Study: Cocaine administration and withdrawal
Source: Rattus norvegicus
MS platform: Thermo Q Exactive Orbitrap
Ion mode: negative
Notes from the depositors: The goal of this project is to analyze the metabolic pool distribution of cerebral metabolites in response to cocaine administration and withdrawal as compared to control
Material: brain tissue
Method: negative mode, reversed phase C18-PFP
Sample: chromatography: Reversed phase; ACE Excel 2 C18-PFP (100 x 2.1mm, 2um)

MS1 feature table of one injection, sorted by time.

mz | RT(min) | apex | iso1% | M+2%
717.4 | 5.21 | 7.2e3 | - | -
195.2 | 5.21 | 6.3e3 | - | -
730.5 | 5.21 | 6.0e3 | - | -
808.1 | 5.21 | 5.8e3 | - | -
461.3 | 5.21 | 2.3e4 | - | -
832.5 | 5.21 | 1.4e4 | - | -
810.0 | 5.21 | 1.4e4 | - | -
129.0 | 5.21 | 1.3e4 | - | -
455.3 | 5.21 | 1.0e4 | - | -
219.2 | 5.21 | 1.0e4 | - | -
575.1 | 5.21 | 8.0e3 | - | -
411.3 | 5.21 | 7.3e3 | - | -
951.4 | 5.21 | 6.5e3 | - | -
972.8 | 5.21 | 5.9e3 | - | -
356.4 | 5.22 | 3.0e4 | - | -
357.1 | 5.22 | 2.6e4 | - | -
403.3 | 5.22 | 2.3e4 | - | -
415.1 | 5.22 | 2.0e4 | - | -
243.2 | 5.22 | 1.8e4 | - | -
979.6 | 5.22 | 1.7e4 | - | -
307.3 | 5.22 | 1.3e4 | - | -
715.2 | 5.22 | 1.0e4 | - | -
698.3 | 5.22 | 8.4e3 | - | -
337.1 | 5.22 | 8.0e3 | - | -
864.3 | 5.22 | 7.8e3 | - | -
314.7 | 5.22 | 7.6e3 | - | -
189.1 | 5.22 | 6.5e3 | - | -
800.8 | 5.22 | 6.4e3 | - | -
587.4 | 5.22 | 5.8e3 | - | -
736.7 | 5.22 | 5.6e3 | - | -
583.2 | 5.22 | 5.4e3 | - | -
371.1 | 5.23 | 2.7e4 | - | -
884.3 | 5.23 | 1.7e4 | - | -
457.4 | 5.23 | 1.5e4 | - | -
357.8 | 5.23 | 1.5e4 | - | -
980.1 | 5.23 | 1.4e4 | - | -
522.5 | 5.23 | 9.2e3 | - | -
316.4 | 5.23 | 8.5e3 | - | -
926.3 | 5.23 | 8.5e3 | - | -
806.5 | 5.23 | 8.3e3 | - | -
369.4 | 5.23 | 8.1e3 | - | -
988.4 | 5.23 | 7.9e3 | - | -
714.4 | 5.23 | 7.7e3 | - | -
629.4 | 5.23 | 7.3e3 | - | -
207.1 | 5.23 | 6.5e3 | - | -
962.1 | 5.23 | 6.5e3 | - | -
442.3 | 5.24 | 2.6e4 | - | -
473.5 | 5.24 | 2.4e4 | - | -
957.1 | 5.24 | 2.2e4 | - | -
897.0 | 5.24 | 2.0e4 | - | -
959.0 | 5.24 | 1.8e4 | - | -
523.2 | 5.24 | 1.6e4 | - | -
526.1 | 5.24 | 1.3e4 | - | -
507.2 | 5.24 | 1.3e4 | - | -
909.2 | 5.24 | 1.3e4 | - | -
795.1 | 5.24 | 1.1e4 | - | -
973.5 | 5.24 | 9.9e3 | - | -
536.5 | 5.24 | 8.9e3 | - | -
998.5 | 5.24 | 8.7e3 | - | -
814.3 | 5.24 | 7.9e3 | - | -
552.1 | 5.24 | 7.7e3 | - | -
563.0 | 5.24 | 7.7e3 | - | -
984.1 | 5.24 | 6.9e3 | 98 | -
177.1 | 5.24 | 6.4e3 | - | -
665.8 | 5.24 | 5.8e3 | - | -
439.4 | 5.24 | 3.4e4 | - | -
939.4 | 5.24 | 3.4e4 | - | -
833.6 | 5.24 | 2.5e4 | - | -
812.7 | 5.24 | 2.2e4 | 55 | -
347.3 | 5.24 | 2.0e4 | - | -
476.1 | 5.24 | 1.8e4 | - | -
409.4 | 5.24 | 1.6e4 | - | -
487.3 | 5.24 | 1.5e4 | - | -
989.7 | 5.24 | 1.4e4 | - | -
429.1 | 5.24 | 1.4e4 | - | -
431.3 | 5.24 | 1.4e4 | - | -
937.4 | 5.24 | 1.3e4 | - | -
87.0 | 5.24 | 1.2e4 | - | -
731.4 | 5.24 | 1.1e4 | - | -
546.4 | 5.24 | 1.1e4 | - | -
845.5 | 5.24 | 1.1e4 | - | -
941.2 | 5.24 | 1.0e4 | 94 | -
675.9 | 5.24 | 1.0e4 | - | -
449.0 | 5.24 | 1.0e4 | - | -
328.2 | 5.24 | 1.0e4 | - | -
437.3 | 5.24 | 9.9e3 | - | -
763.0 | 5.24 | 9.9e3 | - | -
600.3 | 5.24 | 9.4e3 | 45 | -
452.9 | 5.24 | 8.9e3 | - | -
970.8 | 5.24 | 8.9e3 | - | -
544.5 | 5.24 | 8.6e3 | - | -
432.3 | 5.24 | 8.5e3 | - | -
709.4 | 5.24 | 8.1e3 | - | -
668.5 | 5.24 | 7.4e3 | - | -
918.0 | 5.24 | 7.2e3 | - | -
582.3 | 5.24 | 7.1e3 | - | -
687.5 | 5.24 | 6.9e3 | - | -
733.0 | 5.24 | 6.5e3 | - | -
535.5 | 5.24 | 6.0e3 | - | -
545.5 | 5.24 | 6.0e3 | - | -
591.3 | 5.25 | 3.3e4 | - | -
721.3 | 5.25 | 1.7e4 | - | -
878.3 | 5.25 | 1.5e4 | - | -
305.3 | 5.25 | 1.5e4 | - | -
999.6 | 5.25 | 1.5e4 | - | -
246.2 | 5.25 | 1.5e4 | - | -
609.5 | 5.25 | 1.4e4 | - | -
822.0 | 5.25 | 1.4e4 | - | -
946.1 | 5.25 | 1.3e4 | - | -
435.2 | 5.25 | 1.3e4 | - | -
95.0 | 5.25 | 1.2e4 | - | -
833.0 | 5.25 | 1.1e4 | - | -
599.3 | 5.25 | 1.0e4 | - | -
824.6 | 5.25 | 9.6e3 | - | -
548.9 | 5.25 | 7.2e3 | - | -
554.6 | 5.25 | 6.4e3 | - | -
293.2 | 5.26 | 3.0e4 | - | -
310.4 | 5.26 | 2.8e4 | - | -
861.3 | 5.26 | 2.4e4 | - | -
503.1 | 5.26 | 1.4e4 | 52 | -
912.9 | 5.26 | 1.3e4 | - | -
567.3 | 5.26 | 1.1e4 | - | -
356.9 | 5.26 | 9.7e3 | - | -
649.5 | 5.26 | 5.7e3 | - | -
321.2 | 5.26 | 1.8e4 | - | -
979.1 | 5.26 | 1.6e4 | - | -
727.7 | 5.26 | 1.6e4 | - | -
916.2 | 5.26 | 9.3e3 | - | -
912.1 | 5.26 | 7.7e3 | - | -
601.2 | 5.26 | 7.4e3 | - | -
823.6 | 5.26 | 6.1e3 | - | -
155.0 | 5.26 | 5.8e3 | - | -
978.6 | 5.27 | 2.6e4 | - | -
359.2 | 5.27 | 2.4e4 | - | -
860.5 | 5.27 | 2.4e4 | - | -
526.3 | 5.27 | 1.4e4 | - | -
936.0 | 5.27 | 1.2e4 | - | -
871.2 | 5.27 | 9.9e3 | - | -
673.5 | 5.27 | 9.6e3 | - | -
883.6 | 5.27 | 9.4e3 | - | -
820.7 | 5.27 | 8.3e3 | - | -
699.5 | 5.27 | 7.9e3 | - | -
997.6 | 5.27 | 6.5e3 | - | -
678.5 | 5.27 | 6.4e3 | - | -
741.6 | 5.27 | 6.2e3 | - | -
908.1 | 5.27 | 5.7e3 | - | -
383.1 | 5.28 | 2.3e4 | - | -
309.3 | 5.28 | 2.0e4 | - | -
414.8 | 5.28 | 1.7e4 | - | -
958.2 | 5.28 | 1.7e4 | - | -
375.1 | 5.28 | 1.6e4 | 21 | -
199.2 | 5.28 | 1.6e4 | - | -
729.7 | 5.28 | 1.5e4 | 65 | -
642.5 | 5.28 | 1.3e4 | - | -
371.5 | 5.28 | 1.3e4 | - | -
173.1 | 5.28 | 1.3e4 | - | -
492.6 | 5.28 | 9.8e3 | - | -
910.1 | 5.28 | 9.7e3 | - | -
369.3 | 5.28 | 9.6e3 | - | -
161.1 | 5.28 | 8.8e3 | - | -
710.7 | 5.28 | 8.1e3 | - | -
460.8 | 5.28 | 7.9e3 | - | -
676.9 | 5.28 | 7.7e3 | - | -
905.4 | 5.28 | 6.5e3 | - | -
777.4 | 5.28 | 6.4e3 | - | -
502.8 | 5.28 | 2.5e4 | - | -
490.7 | 5.28 | 1.7e4 | - | -
491.5 | 5.28 | 1.5e4 | - | -
972.6 | 5.28 | 1.4e4 | - | -
368.9 | 5.28 | 1.3e4 | - | -
925.0 | 5.28 | 1.2e4 | - | -
796.5 | 5.28 | 1.2e4 | - | -
373.8 | 5.28 | 1.1e4 | - | -
389.2 | 5.28 | 1.0e4 | - | -
927.4 | 5.28 | 9.6e3 | - | -
564.4 | 5.28 | 8.8e3 | - | -
408.9 | 5.28 | 7.3e3 | - | -
767.3 | 5.28 | 6.8e3 | - | -
418.2 | 5.28 | 6.5e3 | - | -
690.0 | 5.28 | 6.3e3 | - | -
748.6 | 5.28 | 6.3e3 | - | -
928.5 | 5.29 | 2.7e4 | - | -
939.8 | 5.29 | 2.4e4 | - | -
639.2 | 5.29 | 2.3e4 | 52 | -
425.3 | 5.29 | 2.2e4 | - | -
726.6 | 5.29 | 2.2e4 | - | -
951.3 | 5.29 | 1.7e4 | 51 | -
355.2 | 5.29 | 1.5e4 | - | -
720.6 | 5.29 | 1.5e4 | - | -
831.0 | 5.29 | 1.5e4 | - | -
372.4 | 5.29 | 1.4e4 | - | -
630.6 | 5.29 | 1.2e4 | - | -
850.6 | 5.29 | 1.2e4 | - | -
571.4 | 5.29 | 1.0e4 | - | -
991.8 | 5.29 | 7.6e3 | - | -
755.6 | 5.29 | 7.5e3 | - | -
762.4 | 5.29 | 7.3e3 | - | -
854.2 | 5.29 | 7.3e3 | - | -
982.0 | 5.29 | 6.9e3 | - | -
671.4 | 5.29 | 6.7e3 | - | -
